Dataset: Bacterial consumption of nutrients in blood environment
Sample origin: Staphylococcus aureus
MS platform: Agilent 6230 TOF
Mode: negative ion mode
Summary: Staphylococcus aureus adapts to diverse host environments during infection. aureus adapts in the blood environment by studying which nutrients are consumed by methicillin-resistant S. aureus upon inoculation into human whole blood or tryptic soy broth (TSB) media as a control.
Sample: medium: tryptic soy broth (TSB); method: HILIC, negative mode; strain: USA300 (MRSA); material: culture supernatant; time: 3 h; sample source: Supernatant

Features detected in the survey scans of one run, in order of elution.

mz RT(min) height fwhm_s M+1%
443.018 1.65 1.0e4 4 -
873.315 1.65 1.0e4 7 -
654.228 1.65 9.1e3 7 -
831.268 1.65 7.2e3 4 -
555.177 1.67 4.4e4 9 -
360.034 1.67 2.6e4 7 -
225.085 1.67 2.5e4 7 -
176.934 1.67 1.9e4 6 -
159.964 1.67 1.9e4 8 -
656.951 1.67 1.5e4 6 -
335.962 1.67 1.4e4 6 -
260.986 1.67 1.2e4 5 -
1158.992 1.67 9.4e3 7 -
843.249 1.67 9.2e3 4 -
394.113 1.67 8.2e3 6 -
1055.882 1.69 5.0e4 14 -
572.990 1.69 4.6e4 7 -
558.974 1.69 3.3e4 8 -
278.989 1.69 2.9e4 4 -
356.140 1.69 2.6e4 5 -
294.994 1.69 1.6e4 8 -
1017.974 1.69 1.6e4 8 -
1056.933 1.69 1.5e4 8 -
692.950 1.69 1.3e4 6 -
670.968 1.69 1.3e4 5 -
499.126 1.69 1.3e4 4 -
569.170 1.69 1.3e4 5 -
790.925 1.69 1.1e4 4 -
678.934 1.69 1.0e4 5 -
837.398 1.69 9.7e3 4 -
695.266 1.69 9.0e3 4 -
456.112 1.70 4.7e4 7 -
345.043 1.70 4.5e4 8 -
495.140 1.70 3.9e4 4 -
475.014 1.70 2.9e4 9 -
460.998 1.70 2.1e4 10 -
719.081 1.70 2.0e4 6 -
1057.884 1.70 2.0e4 14 -
394.058 1.70 2.0e4 5 -
497.132 1.70 1.9e4 6 -
703.227 1.70 1.6e4 7 -
717.240 1.70 1.6e4 6 -
839.040 1.70 1.3e4 5 -
380.043 1.70 1.2e4 7 -
156.924 1.70 1.1e4 10 -
568.174 1.70 1.1e4 10 -
581.161 1.70 1.0e4 6 -
733.098 1.70 1.0e4 4 -
569.245 1.70 9.2e3 7 -
578.201 1.70 8.1e3 7 -
580.958 1.70 7.8e3 5 -
147.038 1.70 6.8e3 4 -
154.927 1.72 2.4e4 12 -
621.107 1.72 2.0e4 5 -
363.020 1.72 1.9e4 6 -
377.040 1.72 1.9e4 8 -
685.299 1.72 1.8e4 4 -
381.059 1.72 1.5e4 5 -
705.065 1.72 1.4e4 5 -
480.174 1.72 1.1e4 7 -
635.121 1.72 1.0e4 5 -
496.995 1.72 7.5e3 4 -
465.174 1.74 3.3e4 7 -
209.807 1.74 2.1e4 13 -
466.155 1.74 1.8e4 5 -
207.810 1.74 1.8e4 11 -
537.140 1.74 1.8e4 8 -
597.286 1.74 1.6e4 7 -
193.068 1.74 1.5e4 8 -
607.092 1.74 9.8e3 4 -
185.021 1.75 5.2e4 15 -
437.140 1.75 4.6e4 6 -
261.104 1.75 4.0e4 6 -
153.867 1.75 3.9e4 14 -
556.225 1.75 3.4e4 5 -
155.864 1.75 2.7e4 13 -
301.021 1.75 2.6e4 8 -
336.050 1.75 2.1e4 8 -
433.183 1.75 2.0e4 11 -
715.277 1.75 2.0e4 9 -
423.129 1.75 2.0e4 4 -
630.194 1.75 1.3e4 6 -
211.804 1.75 1.2e4 11 -
577.136 1.75 8.7e3 7 -
478.208 1.77 3.7e4 7 -
431.177 1.77 3.0e4 4 31
255.056 1.77 2.9e4 5 -
411.159 1.77 2.1e4 4 -
175.837 1.77 2.0e4 8 -
627.294 1.77 1.5e4 4 -
346.111 1.77 1.4e4 5 -
462.164 1.77 1.0e4 4 -
217.078 1.79 5.0e4 6 -
508.214 1.79 4.4e4 6 -
417.160 1.79 3.1e4 4 -
484.206 1.79 2.8e4 4 -
1053.871 1.79 2.8e4 15 24
298.138 1.79 2.7e4 6 -
419.167 1.79 2.2e4 6 -
201.801 1.79 1.9e4 5 -
